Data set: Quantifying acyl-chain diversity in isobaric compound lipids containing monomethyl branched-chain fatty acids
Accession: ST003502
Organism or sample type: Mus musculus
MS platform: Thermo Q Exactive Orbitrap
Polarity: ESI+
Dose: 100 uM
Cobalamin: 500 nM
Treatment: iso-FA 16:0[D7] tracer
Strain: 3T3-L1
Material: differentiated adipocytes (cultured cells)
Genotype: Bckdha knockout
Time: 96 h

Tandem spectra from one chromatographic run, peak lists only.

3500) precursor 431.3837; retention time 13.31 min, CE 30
53.8961	68%
56.0210	66%
83.0851	66%
102.8801	65%
109.1014	90%
114.9662	81%
148.8930	66%
272.8661	83%
369.9775	84%
389.7741	82%
400.2266	100%

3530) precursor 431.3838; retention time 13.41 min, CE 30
69.0699	42%
70.0881	39%
81.0527	42%
92.0097	100%
95.0857	50%
122.0361	45%
180.0420	49%
424.7481	45%

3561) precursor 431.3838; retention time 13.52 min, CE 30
90.9764	80%
98.0093	100%
98.0430	76%
188.0888	84%
308.0683	77%
330.3684	82%

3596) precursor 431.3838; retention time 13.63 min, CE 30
92.0099	97%
99.8711	65%
266.2530	84%
271.0181	78%
332.7739	69%
342.9315	100%

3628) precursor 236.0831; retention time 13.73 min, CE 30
50.9155	2%
92.0116	3%
128.0065	3%
143.8461	3%
236.0834	100%

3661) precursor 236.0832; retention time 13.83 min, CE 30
57.9099	2%
81.9685	2%
236.0834	100%

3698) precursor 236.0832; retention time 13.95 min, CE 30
57.7391	6%
60.1719	7%
67.5992	5%
82.3200	6%
92.0080	10%
94.4406	6%
105.1149	7%
197.3376	6%
236.0836	100%

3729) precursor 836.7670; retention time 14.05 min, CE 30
71.0856	24%
88.9906	24%
92.0083	100%
204.1418	27%
402.8351	27%
437.3032	34%
438.9063	36%
489.0381	28%

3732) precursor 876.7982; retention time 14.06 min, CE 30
92.0099	100%
124.0895	22%
180.9071	25%
194.0110	27%
228.0206	26%
274.2206	27%
338.0752	26%
404.3104	28%
427.3083	24%
471.0097	26%
821.6118	31%

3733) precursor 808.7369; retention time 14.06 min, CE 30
92.0088	100%
109.8496	40%
439.9301	46%
533.9257	54%

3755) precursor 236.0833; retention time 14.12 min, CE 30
92.0121	8%
137.8608	7%
174.1890	7%
236.0833	100%

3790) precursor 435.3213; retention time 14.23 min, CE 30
57.0554	61%
92.0124	100%
274.2013	80%
356.1862	80%
